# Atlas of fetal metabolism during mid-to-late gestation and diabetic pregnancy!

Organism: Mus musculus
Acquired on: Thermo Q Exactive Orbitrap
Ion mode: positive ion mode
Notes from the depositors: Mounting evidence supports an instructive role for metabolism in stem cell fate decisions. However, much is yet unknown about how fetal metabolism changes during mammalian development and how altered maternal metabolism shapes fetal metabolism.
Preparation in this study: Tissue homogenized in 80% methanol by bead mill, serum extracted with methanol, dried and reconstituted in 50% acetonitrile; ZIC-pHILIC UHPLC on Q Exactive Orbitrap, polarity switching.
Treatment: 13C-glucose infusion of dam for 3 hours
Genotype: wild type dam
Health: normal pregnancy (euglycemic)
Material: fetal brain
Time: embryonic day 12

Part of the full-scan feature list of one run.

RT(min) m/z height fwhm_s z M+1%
8.21 187.0185 4.3e4 23 - -
8.21 306.0922 4.2e4 23 - -
8.21 134.0810 3.3e4 13 - -
8.21 473.1370 2.8e4 16 - -
8.21 111.0554 2.7e4 145 - -
8.27 282.1177 1.2e5 19 - -
8.27 360.1493 9.4e4 56 - -
8.27 156.0254 7.5e4 13 - -
8.27 195.0028 6.6e4 13 - -
8.27 190.0469 6.6e4 13 - -
8.27 176.0306 6.5e4 16 - -
8.27 417.0902 6.2e4 13 - -
8.27 164.0552 6.0e4 23 - -
8.27 112.0507 5.0e4 22 - -
8.27 250.0920 4.9e4 29 - -
8.27 204.1228 3.8e4 29 - -
8.27 423.1818 3.2e4 38 - -
8.32 431.0716 1.6e5 19 - -
8.32 161.0917 5.1e4 23 - -
8.32 168.0687 2.8e4 175 - -
8.32 337.1235 2.1e4 13 - -
8.38 260.0525 1.1e5 22 - -
8.38 356.0861 1.1e5 22 - -
8.38 340.0269 1.1e5 26 - -
8.38 300.0376 8.3e4 32 - -
8.38 159.1124 7.2e4 47 - -
8.38 384.0553 6.9e4 13 - -
8.38 322.0364 6.5e4 23 - -
8.38 606.1433 5.7e4 13 - -
8.38 282.0272 3.7e4 19 - -
8.38 318.0480 3.4e4 32 - -
8.38 166.1071 3.4e4 125 - -
8.38 442.1842 3.1e4 16 - -
8.38 249.9984 3.0e4 16 - -
8.38 279.1279 2.4e4 13 - -
8.38 347.0241 2.0e4 19 - -
8.38 247.0923 1.9e4 19 - -
8.38 394.1883 1.5e4 126 - -
8.43 819.1229 2.2e5 16 1 30
8.43 634.1132 2.0e5 13 - -
8.43 213.0398 1.9e5 16 - -
8.43 212.0756 1.7e5 13 - -
8.43 445.0597 1.2e5 13 - -
8.43 212.0317 1.2e5 16 - -
8.43 213.0939 1.1e5 89 - -
8.43 211.9586 9.1e4 16 - -
8.43 216.0138 8.8e4 19 - -
8.43 212.0515 8.2e4 29 - -
8.43 342.0686 7.8e4 19 - -
8.43 317.0641 6.4e4 26 - -
8.43 483.0446 5.9e4 16 - -
8.43 630.0698 5.3e4 23 - -
8.43 195.0162 4.7e4 19 - -
8.43 149.0829 4.5e4 51 - -
8.43 656.0959 4.5e4 13 - -
8.43 455.0747 4.5e4 16 - -
8.43 172.0716 4.3e4 19 - -
8.43 250.0553 4.2e4 16 - -
8.43 841.1030 3.5e4 13 - -
8.43 508.1076 3.4e4 19 - -
8.43 310.1123 2.5e4 13 - -
8.43 329.0040 2.5e4 122 - -
8.43 190.0706 2.5e4 13 - -
8.43 760.5825 2.2e4 29 - -
8.43 169.1220 2.0e4 126 - -
8.43 343.1223 1.8e4 19 - -
8.43 328.0527 1.7e4 13 - -
8.48 290.0196 2.0e5 16 - -
8.48 190.1070 2.0e5 391 - -
8.48 639.0710 1.9e5 13 - -
8.48 168.0288 1.6e5 19 - -
8.48 248.0758 1.4e5 19 1 26
8.48 615.1529 9.4e4 19 1 25
8.48 315.1056 8.5e4 13 - -
8.48 614.1074 5.6e4 19 - -
8.48 613.1035 5.3e4 19 - -
8.48 422.0347 4.9e4 16 - -
8.48 138.0548 4.5e4 19 - -
8.48 195.0876 4.2e4 187 - -
8.48 180.0864 3.4e4 29 - -
8.48 255.0638 3.4e4 22 - -
8.48 268.0655 2.9e4 16 - -
8.48 176.0663 2.7e4 13 - -
8.48 208.1906 2.7e4 129 - -
8.48 382.1474 2.4e4 13 - -
8.48 631.1333 2.1e4 23 - -
8.48 630.1308 1.9e4 16 - -
8.54 564.0968 1.2e5 13 - -
8.54 491.0313 5.9e4 22 1 27
8.54 348.0691 4.6e4 25 - -
8.54 639.1229 4.3e4 16 - -
8.54 450.0175 4.2e4 22 - -
8.54 433.0522 4.1e4 19 - -
8.54 257.0414 3.7e4 19 - -
8.54 106.0864 3.2e4 213 - -
8.54 196.0801 2.8e4 176 - -
8.54 168.0652 2.6e4 26 - -
8.54 279.1179 2.4e4 32 - -
8.54 148.0335 2.2e4 28 - -
8.59 212.0100 1.6e5 35 - -
8.59 749.1060 1.0e5 16 1 29
8.59 146.0268 1.0e5 25 - -
8.59 212.0811 7.5e4 132 - -
8.59 375.0430 7.2e4 13 - -
8.59 431.0456 6.6e4 19 1 35
8.59 413.0278 4.5e4 13 - -
8.59 132.1018 3.0e4 231 - -
8.59 262.0683 3.0e4 16 - -
8.59 214.0138 3.0e4 19 - -
8.59 245.0416 2.5e4 19 - -
8.59 192.1027 1.9e4 16 - -
8.59 270.1474 1.4e4 26 - -
8.59 89.0713 1.3e4 106 - -
8.59 118.1204 1.1e4 191 - -
8.64 494.0802 1.9e5 13 1 10
8.64 569.0543 1.6e5 19 1 17
8.64 262.1026 1.3e5 25 1 21
8.64 142.0708 1.1e5 19 - -
8.64 142.0084 1.1e5 13 - -
8.64 142.0204 9.3e4 22 - -
8.64 710.0731 7.0e4 19 - -
8.64 241.0482 6.5e4 19 - -
8.64 188.1754 6.0e4 125 - -
8.64 142.0310 5.3e4 25 - -
8.64 890.1245 4.7e4 13 - -
8.64 212.1359 4.7e4 35 - -
8.64 156.0695 4.2e4 22 - -
8.64 142.0491 3.3e4 16 - -
8.64 382.1334 3.0e4 22 - -
8.64 235.0798 2.5e4 66 - -
8.64 146.0809 2.4e4 122 - -
8.64 175.0823 2.4e4 16 - -
8.64 171.0873 2.3e4 35 - -
8.64 422.2232 2.0e4 16 - -
8.64 156.1013 2.0e4 92 - -
8.64 217.0815 1.5e4 109 - -
8.64 118.0525 1.2e4 41 - -
8.69 110.0715 2.2e5 57 1 7
8.69 220.0032 1.4e5 22 - -
8.69 706.1011 8.3e4 9 - -
8.69 250.0501 7.9e4 19 - -
8.69 157.0737 7.8e4 25 - -
8.69 319.1603 5.8e4 16 - -
8.69 143.0233 4.8e4 22 - -
8.69 261.1189 4.0e4 16 - -
8.69 851.0920 3.6e4 13 - -
8.69 494.1317 3.1e4 19 - -
8.69 385.0579 2.8e4 16 - -
8.69 262.0258 2.1e4 13 - -
8.69 431.0901 2.1e4 16 - -
8.69 205.0220 1.9e4 13 - -
8.69 432.2369 1.7e4 126 - -
8.69 245.0892 1.6e4 22 - -
8.69 120.9661 1.4e4 28 - -
8.75 276.1547 2.1e5 16 - -
8.75 305.0265 2.0e5 22 - -
8.75 142.0443 1.2e5 22 - -
8.75 446.0455 1.2e5 16 - -
8.75 141.9803 9.4e4 25 - -
8.75 142.0065 9.2e4 16 - -
8.75 343.0113 8.7e4 16 - -
8.75 349.0535 8.4e4 22 1 20
8.75 466.0196 7.2e4 16 - -
8.75 221.0764 5.3e4 25 - -
8.75 264.0391 5.1e4 25 - -
8.75 232.1399 4.0e4 13 - -
8.75 327.0076 3.6e4 66 - -
8.75 142.0340 3.0e4 22 - -
8.75 304.1605 2.4e4 19 - -
8.75 142.0036 2.2e4 19 - -
8.75 246.0486 2.1e4 16 - -
8.75 409.1204 1.6e4 13 - -
8.80 268.1020 2.0e5 19 1 8
8.80 156.0262 5.8e4 32 - -
8.80 205.0346 5.8e4 28 - -
8.80 156.0560 5.3e4 29 - -
8.80 223.0742 5.2e4 19 - -
8.80 545.9855 3.7e4 13 - -
8.80 179.9820 3.1e4 31 - -
8.80 233.1491 2.6e4 13 - -
8.80 185.9899 2.6e4 16 - -
8.80 137.0455 1.5e4 16 - -
8.80 262.1387 1.3e4 16 - -
8.80 732.5507 1.1e4 19 - -
8.85 184.0478 1.1e5 31 - -
8.85 184.1366 7.1e4 22 - -
8.85 142.0459 6.8e4 25 - -
8.85 422.9775 4.9e4 9 - -
8.85 403.0032 4.1e4 13 - -
8.85 233.0761 4.0e4 13 - -
8.85 228.0611 3.5e4 19 - -
8.85 248.0866 2.8e4 22 - -
8.85 283.9662 2.2e4 22 - -
8.85 465.0771 2.1e4 16 - -
8.85 238.1794 1.3e4 455 - -
8.90 324.0582 1.6e5 28 1 14
8.90 335.0727 1.1e5 19 1 12
8.90 248.0759 8.2e4 19 1 25
8.90 299.9691 5.2e4 22 - -
8.90 338.0851 4.2e4 35 - -
